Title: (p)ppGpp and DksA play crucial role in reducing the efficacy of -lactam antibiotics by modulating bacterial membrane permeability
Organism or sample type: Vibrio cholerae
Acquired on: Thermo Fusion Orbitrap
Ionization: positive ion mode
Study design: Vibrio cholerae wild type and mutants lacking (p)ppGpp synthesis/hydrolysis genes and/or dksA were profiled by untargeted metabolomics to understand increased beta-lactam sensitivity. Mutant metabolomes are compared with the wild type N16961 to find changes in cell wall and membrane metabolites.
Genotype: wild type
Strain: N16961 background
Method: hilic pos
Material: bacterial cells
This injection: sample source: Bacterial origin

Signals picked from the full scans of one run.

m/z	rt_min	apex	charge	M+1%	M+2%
228.8130	8.86	7.0e3	-	-	-
171.1016	8.86	6.7e3	-	-	-
392.7489	8.86	6.6e3	-	-	-
546.6532	8.92	8.9e3	-	-	-
418.6757	8.92	7.7e3	-	-	-
570.6796	8.92	7.4e3	-	-	-
468.6788	8.92	6.8e3	-	-	-
404.6990	8.92	6.1e3	-	-	-
141.0659	8.95	6.3e3	-	-	-
89.0711	8.95	6.0e3	-	-	-
472.5766	8.98	7.3e3	-	-	-
382.6988	9.01	1.6e4	-	-	-
175.1329	9.01	1.6e4	-	-	-
456.6316	9.01	6.9e3	-	-	-
143.0816	9.01	6.3e3	-	-	-
386.6939	9.04	1.0e4	-	-	-
322.7611	9.04	8.2e3	-	-	-
355.0116	9.04	7.9e3	-	-	-
141.0911	9.04	6.6e3	-	-	-
185.1173	9.04	6.5e3	-	-	-
360.7170	9.07	1.3e4	-	-	-
336.7879	9.07	6.1e3	-	-	-
537.1658	9.10	7.7e3	-	-	-
283.2129	9.13	1.6e4	-	-	-
352.7619	9.13	9.4e3	-	-	-
101.0711	9.13	8.2e3	-	-	-
408.7410	9.13	7.2e3	-	-	-
191.1040	9.13	7.1e3	-	-	-
297.2285	9.16	4.7e4	1	18	-
251.9811	9.16	1.0e4	-	-	-
174.1125	9.16	6.6e3	-	-	-
255.2319	9.16	6.4e3	-	-	-
191.1278	9.19	6.2e3	-	-	-
176.0933	9.22	1.5e4	-	-	-
101.0962	9.22	8.1e3	-	-	-
153.0911	9.22	7.8e3	-	-	-
112.1122	9.22	6.6e3	-	-	-
408.7228	9.25	1.1e4	-	-	-
372.7461	9.28	1.3e4	-	-	-
195.1228	9.28	1.2e4	-	-	-
235.1904	9.28	8.3e3	-	-	-
324.7585	9.28	7.1e3	-	-	-
116.1071	9.28	6.0e3	-	-	-
390.6600	9.31	7.4e3	-	-	-
197.1536	9.31	6.3e3	-	-	-
258.8526	9.31	6.0e3	-	-	-
234.8913	9.34	7.5e3	-	-	-
494.6056	9.34	6.6e3	-	-	-
137.0652	9.34	6.1e3	-	-	-
180.8716	9.37	8.0e3	-	-	-
286.7845	9.43	2.0e4	-	-	-
288.7819	9.43	1.2e4	-	-	-
380.6725	9.43	7.9e3	-	-	-
300.8117	9.43	6.0e3	-	-	-
374.7438	9.48	8.8e3	-	-	-
596.7034	9.48	6.5e3	-	-	-
106.0864	9.48	6.5e3	-	-	-
133.1336	9.48	6.0e3	-	-	-
520.6294	9.51	8.1e3	-	-	-
588.6514	9.54	6.0e3	-	-	-
366.7307	9.57	9.9e3	-	-	-
572.6771	9.57	8.3e3	-	-	-
118.0864	9.60	3.0e4	-	-	-
310.7639	9.60	2.2e4	-	-	-
195.1229	9.60	1.3e4	-	-	-
73.0762	9.60	6.8e3	-	-	-
458.6289	9.63	1.1e4	-	-	-
215.1642	9.63	6.3e3	-	-	-
186.1601	9.63	6.0e3	-	-	-
362.7145	9.69	1.2e4	-	-	-
120.0809	9.69	6.3e3	-	-	-
142.1227	9.69	6.0e3	-	-	-
350.7642	9.72	1.4e4	-	-	-
125.0962	9.72	6.7e3	-	-	-
166.0517	9.75	6.0e3	-	-	-
584.6092	9.78	6.2e3	-	-	-
277.2653	9.81	2.5e4	-	-	-
324.7115	9.81	8.0e3	-	-	-
218.8660	9.81	6.1e3	-	-	-
137.0459	9.84	8.1e3	-	-	-
306.2428	9.84	7.3e3	-	-	-
444.4049	9.84	6.4e3	-	-	-
177.0071	9.84	6.3e3	-	-	-
124.0587	9.84	6.0e3	-	-	-
195.1227	9.87	1.4e4	-	-	-
207.1591	9.87	6.4e3	-	-	-
510.6766	9.87	6.1e3	-	-	-
200.1839	9.90	7.2e3	-	-	-
326.7379	9.93	2.0e4	-	-	-
388.3422	9.93	8.7e3	-	-	-
388.7201	9.93	8.2e3	-	-	-
141.1135	9.93	7.4e3	-	-	-
179.0638	9.93	6.7e3	-	-	-
323.2986	9.93	6.1e3	-	-	-
107.0856	9.96	6.8e3	-	-	-
102.1278	9.96	6.6e3	-	-	-
410.7203	9.99	9.9e3	-	-	-
460.6264	9.99	8.0e3	-	-	-
248.1857	9.99	7.1e3	-	-	-
171.1016	9.99	6.1e3	-	-	-
234.8913	9.99	6.0e3	-	-	-
398.6440	10.02	9.0e3	-	-	-
520.6295	10.02	6.1e3	-	-	-
263.2493	10.05	9.3e3	-	-	-
558.5854	10.05	6.6e3	-	-	-
155.1067	10.05	6.2e3	-	-	-
537.1657	10.08	8.7e3	-	-	-
508.6791	10.08	7.1e3	-	-	-
544.5119	10.08	6.1e3	-	-	-
188.1758	10.11	9.0e3	-	-	-
234.9172	10.11	8.6e3	-	-	-
544.6558	10.11	7.0e3	-	-	-
426.6943	10.14	9.6e3	-	-	-
374.6860	10.16	1.0e4	-	-	-
170.1176	10.16	6.6e3	-	-	-
276.8240	10.16	6.2e3	-	-	-
242.2843	10.19	8.6e3	-	-	-
186.1601	10.19	6.5e3	-	-	-
394.3469	10.19	6.4e3	-	-	-
124.0587	10.19	6.2e3	-	-	-
195.1229	10.22	1.3e4	-	-	-
255.2431	10.28	7.4e3	-	-	-
584.6091	10.28	6.6e3	-	-	-
384.6963	10.31	2.1e4	-	-	-
314.7876	10.31	1.3e4	-	-	-
188.1281	10.31	8.1e3	-	-	-
89.0711	10.31	7.1e3	-	-	-
454.6050	10.31	6.7e3	-	-	-
252.8055	10.35	1.4e4	-	-	-
232.8418	10.37	1.8e4	-	-	-
96.0445	10.37	9.8e3	-	-	-
424.6967	10.37	9.4e3	-	-	-
474.6030	10.40	6.3e3	-	-	-
324.7405	10.43	2.4e4	-	-	-
263.2492	10.43	9.0e3	-	-	-
328.7356	10.43	8.3e3	-	-	-
97.0762	10.43	6.0e3	-	-	-
276.8316	10.49	1.1e4	-	-	-
450.6160	10.49	6.8e3	-	-	-
350.7565	10.52	6.1e3	-	-	-
96.9279	10.55	2.3e4	-	-	-
380.7070	10.55	8.5e3	-	-	-
124.0870	10.55	6.5e3	-	-	-
482.6555	10.55	6.1e3	-	-	-
370.7198	10.58	6.2e3	-	-	-
610.1843	10.61	1.2e4	-	-	-
434.7466	10.61	7.1e3	-	-	-
173.0921	10.61	6.7e3	-	-	-
122.0894	10.61	6.5e3	-	-	-
197.1536	10.61	6.4e3	-	-	-
312.8083	10.64	6.3e3	-	-	-
125.0962	10.64	6.0e3	-	-	-
376.7879	10.67	6.9e3	-	-	-
195.1228	10.70	1.3e4	-	-	-
200.1281	10.70	7.8e3	-	-	-
171.1016	10.70	6.9e3	-	-	-
157.1700	10.73	7.6e4	-	-	-
250.8079	10.76	2.6e4	-	-	-
378.6809	10.76	8.3e3	-	-	-
558.5853	10.76	6.2e3	-	-	-
324.7584	10.76	6.1e3	-	-	-
212.8423	10.79	7.1e3	-	-	-
456.6316	10.79	6.4e3	-	-	-
372.3191	10.82	6.6e3	-	-	-
158.1733	10.85	9.1e3	-	-	-
191.1040	10.85	6.7e3	-	-	-
178.8735	10.88	7.3e4	-	-	-
75.0999	10.88	7.1e3	-	-	-
151.1118	10.88	6.6e3	-	-	-
73.0762	10.88	6.4e3	-	-	-
195.1228	10.91	1.4e4	-	-	-
185.1173	10.91	6.6e3	-	-	-
484.6528	10.97	8.4e3	-	-	-
402.6680	11.00	9.5e3	-	-	-
500.6268	11.00	7.1e3	-	-	-
141.0911	11.03	7.3e3	-	-	-
510.5795	11.03	6.4e3	-	-	-
482.6555	11.06	6.5e3	-	-	-
300.8117	11.06	6.2e3	-	-	-
257.2476	11.09	9.1e3	-	-	-
226.1590	11.09	7.6e3	-	-	-
157.0860	11.09	6.2e3	-	-	-
544.5118	11.11	6.3e3	-	-	-
87.0442	11.20	6.2e3	-	-	-
276.2534	11.26	9.1e3	-	-	-
350.7566	11.26	6.6e3	-	-	-
289.1412	11.29	7.2e3	-	-	-
155.1067	11.29	6.1e3	-	-	-
536.6034	11.35	6.3e3	-	-	-
179.0638	11.35	6.1e3	-	-	-
392.6518	11.38	8.6e3	-	-	-
179.1279	11.38	6.6e3	-	-	-
195.1229	11.41	1.2e4	-	-	-
175.1328	11.47	1.4e4	-	-	-
252.8627	11.47	7.4e3	-	-	-
380.6725	11.47	7.0e3	-	-	-
180.8716	11.47	6.9e3	-	-	-
107.0857	11.47	6.8e3	-	-	-
360.7092	11.53	6.9e3	-	-	-
141.0053	11.56	6.7e3	-	-	-
209.1537	11.56	6.2e3	-	-	-
268.8314	11.59	1.4e4	-	-	-
127.0754	11.59	6.8e3	-	-	-
482.6555	11.59	6.4e3	-	-	-
264.2534	11.62	1.8e4	-	-	-
287.7799	11.65	8.1e3	-	-	-
474.6031	11.65	7.5e3	-	-	-
127.0503	11.71	6.2e3	-	-	-
309.2274	11.74	8.1e3	-	-	-
141.1135	11.74	6.0e3	-	-	-
122.0965	11.77	6.8e3	-	-	-
376.7880	11.77	6.6e3	-	-	-
450.7205	11.80	7.3e3	-	-	-
179.1278	11.80	6.5e3	-	-	-
434.6498	11.80	6.5e3	-	-	-
207.1591	11.80	6.4e3	-	-	-
248.1857	11.80	6.0e3	-	-	-
537.1657	11.82	8.2e3	-	-	-
133.1336	11.82	6.8e3	-	-	-
234.8399	11.82	6.0e3	-	-	-
406.7436	11.85	6.6e3	-	-	-
137.0652	11.88	6.3e3	-	-	-
106.0653	11.88	6.1e3	-	-	-
90.0551	11.91	1.7e4	-	-	-
289.1412	11.91	6.6e3	-	-	-
110.0714	11.94	6.4e3	-	-	-
213.1486	11.94	6.2e3	-	-	-
142.0863	11.97	8.0e3	-	-	-
178.1227	11.97	6.4e3	-	-	-
89.0599	12.00	1.5e4	-	-	-
133.0795	12.00	6.3e3	-	-	-
421.3222	12.00	6.1e3	-	-	-
392.6577	12.03	8.8e3	-	-	-
315.2122	12.03	6.7e3	-	-	-
127.0755	12.03	6.3e3	-	-	-
308.7720	12.06	1.1e4	-	-	-
227.2006	12.06	8.6e3	-	-	-
562.6272	12.06	6.5e3	-	-	-
127.0503	12.06	6.5e3	-	-	-
126.0663	12.06	6.4e3	-	-	-
87.0442	12.06	6.3e3	-	-	-
266.8392	12.09	8.4e3	-	-	-
436.6471	12.12	8.4e3	-	-	-
111.0666	12.15	8.0e3	-	-	-
235.1904	12.18	8.1e3	-	-	-
510.6767	12.18	6.5e3	-	-	-
75.0999	12.18	6.1e3	-	-	-
137.0459	12.21	7.4e3	-	-	-
390.6599	12.21	6.9e3	-	-	-
133.1336	12.21	6.4e3	-	-	-
241.1798	12.30	6.1e3	-	-	-
195.1229	12.33	1.6e4	-	-	-
133.0795	12.33	7.0e3	-	-	-
107.0856	12.33	6.7e3	-	-	-
167.0485	12.36	6.3e3	-	-	-
176.8941	12.36	6.1e3	-	-	-
394.3469	12.39	6.1e3	-	-	-
118.0945	12.42	8.3e3	-	-	-
570.6796	12.42	6.6e3	-	-	-
544.6559	12.45	6.2e3	-	-	-
164.1363	12.50	1.2e4	-	-	-
320.8401	12.53	6.6e3	-	-	-
73.0762	12.56	6.9e3	-	-	-
227.1754	12.56	6.3e3	-	-	-
181.0285	12.59	5.8e4	-	-	-
145.0972	12.59	7.0e3	-	-	-
284.8054	12.62	7.2e3	-	-	-
107.0856	12.62	6.6e3	-	-	-
584.6091	12.62	6.1e3	-	-	-
146.1652	12.71	3.5e4	-	-	-
212.8423	12.71	8.2e3	-	-	-
457.2716	12.71	6.9e3	-	-	-
269.2476	12.80	6.6e3	-	-	-
248.1857	12.83	6.2e3	-	-	-
270.8287	12.86	1.0e4	-	-	-
122.0894	12.86	6.5e3	-	-	-
454.6051	12.86	6.5e3	-	-	-
99.0554	12.89	7.6e3	-	-	-
586.6534	12.89	6.0e3	-	-	-
145.1336	12.98	8.3e3	-	-	-
110.0714	12.98	7.1e3	-	-	-
289.2374	13.01	9.3e3	-	-	-
306.7400	13.01	6.3e3	-	-	-
286.2378	13.10	9.6e3	-	-	-
183.1380	13.10	6.1e3	-	-	-
474.6029	13.10	6.0e3	-	-	-
175.1329	13.13	1.8e4	-	-	-
195.1227	13.13	1.3e4	-	-	-
444.4049	13.13	7.1e3	-	-	-
212.8423	13.13	6.4e3	-	-	-
178.1227	13.18	6.7e3	-	-	-
558.5853	13.18	6.7e3	-	-	-
306.7872	13.18	6.5e3	-	-	-
113.0598	13.18	6.0e3	-	-	-
126.0914	13.21	6.2e3	-	-	-
454.6052	13.21	6.1e3	-	-	-
73.0762	13.21	6.0e3	-	-	-
284.2948	13.24	9.5e3	-	-	-
191.1278	13.24	6.6e3	-	-	-
122.0965	13.24	6.6e3	-	-	-
109.1013	13.24	6.3e3	-	-	-
434.7466	13.24	6.1e3	-	-	-
176.0932	13.27	8.1e3	-	-	-
239.1490	13.27	6.6e3	-	-	-
309.2273	13.27	6.6e3	-	-	-
203.0811	13.31	4.3e4	-	-	-
460.6263	13.31	6.8e3	-	-	-
306.2639	13.34	6.5e3	-	-	-
166.0518	13.40	7.0e3	-	-	-
508.6792	13.40	6.7e3	-	-	-
372.8299	13.40	6.4e3	-	-	-
537.1657	13.43	7.9e3	-	-	-
276.2533	13.46	9.6e3	-	-	-
165.0509	13.48	3.8e4	-	-	-
167.0485	13.48	7.0e3	-	-	-
170.8594	13.48	6.3e3	-	-	-
334.8647	13.51	6.1e3	-	-	-
684.2030	13.51	6.0e3	-	-	-
200.1281	13.57	8.3e3	-	-	-
290.2771	13.60	6.5e3	-	-	-
152.0707	13.63	6.5e3	-	-	-
114.0551	13.63	6.2e3	-	-	-
374.7437	13.66	7.5e3	-	-	-
312.8083	13.66	7.3e3	-	-	-
179.1278	13.69	6.1e3	-	-	-
195.1228	13.72	1.5e4	-	-	-
179.0638	13.75	6.0e3	-	-	-
211.1693	13.78	6.2e3	-	-	-
252.8627	13.81	6.7e3	-	-	-
75.0999	13.81	6.2e3	-	-	-
190.1074	13.84	6.3e3	-	-	-
263.2494	13.87	1.2e4	-	-	-
306.7744	13.96	1.7e4	-	-	-
213.8473	13.99	8.6e3	-	-	-
173.0921	13.99	7.7e3	-	-	-
414.6181	14.05	7.8e3	-	-	-
69.0449	14.16	7.1e3	-	-	-
315.2531	14.16	6.3e3	-	-	-
89.0711	14.19	7.0e3	-	-	-
97.0762	14.19	6.0e3	-	-	-
142.0863	14.25	7.0e3	-	-	-
246.7896	14.31	1.1e4	-	-	-
179.0638	14.31	6.6e3	-	-	-
290.2772	14.31	6.2e3	-	-	-
122.0894	14.34	7.0e3	-	-	-
197.1536	14.37	7.6e3	-	-	-
355.0116	14.40	6.5e3	-	-	-
73.0762	14.40	6.3e3	-	-	-
114.0551	14.43	6.9e3	-	-	-
124.0587	14.49	7.4e3	-	-	-
306.2640	14.49	6.3e3	-	-	-
218.9433	14.55	7.6e3	-	-	-
190.1074	14.55	6.4e3	-	-	-
360.7091	14.55	6.1e3	-	-	-
195.1227	14.58	1.5e4	-	-	-
472.5766	14.58	7.8e3	-	-	-
380.7070	14.58	6.1e3	-	-	-
176.0932	14.61	1.0e4	-	-	-
309.2466	14.67	9.7e3	-	-	-
324.7115	14.67	8.2e3	-	-	-
118.0944	14.67	7.5e3	-	-	-
110.0714	14.73	6.5e3	-	-	-
323.2988	14.73	6.5e3	-	-	-
429.0890	14.73	6.0e3	-	-	-
248.1857	14.79	6.3e3	-	-	-
199.1329	14.79	6.3e3	-	-	-
289.2738	14.82	3.1e4	-	-	-
177.1122	14.82	7.9e3	-	-	-
89.0711	14.82	6.0e3	-	-	-
484.6528	14.84	6.5e3	-	-	-
282.8397	14.87	6.4e3	-	-	-
289.1412	14.90	6.5e3	-	-	-
287.7799	14.90	6.1e3	-	-	-
234.9172	14.99	6.7e3	-	-	-
289.7772	14.99	6.2e3	-	-	-
195.1228	15.02	1.4e4	-	-	-
372.3191	15.05	6.4e3	-	-	-
133.0795	15.05	6.2e3	-	-	-
174.1601	15.11	4.9e4	-	-	-
299.2581	15.11	6.9e3	-	-	-
290.2771	15.11	6.8e3	-	-	-
181.1223	15.11	6.6e3	-	-	-
127.0503	15.17	6.1e3	-	-	-
294.7900	15.17	6.1e3	-	-	-
204.1231	15.17	6.0e3	-	-	-
110.0714	15.26	6.6e3	-	-	-
89.0711	15.29	6.4e3	-	-	-
306.2429	15.32	7.4e3	-	-	-
175.1635	15.32	6.5e3	-	-	-
406.7437	15.32	6.3e3	-	-	-
199.0390	15.35	1.5e4	-	-	-
139.1482	15.35	1.2e4	-	-	-
253.1799	15.38	6.5e3	-	-	-
129.0659	15.38	6.3e3	-	-	-
121.1013	15.38	6.2e3	-	-	-
195.1228	15.44	1.4e4	-	-	-
116.0529	15.47	6.8e3	-	-	-
122.0894	15.47	6.4e3	-	-	-
170.8592	15.47	6.2e3	-	-	-
111.0666	15.52	6.8e3	-	-	-
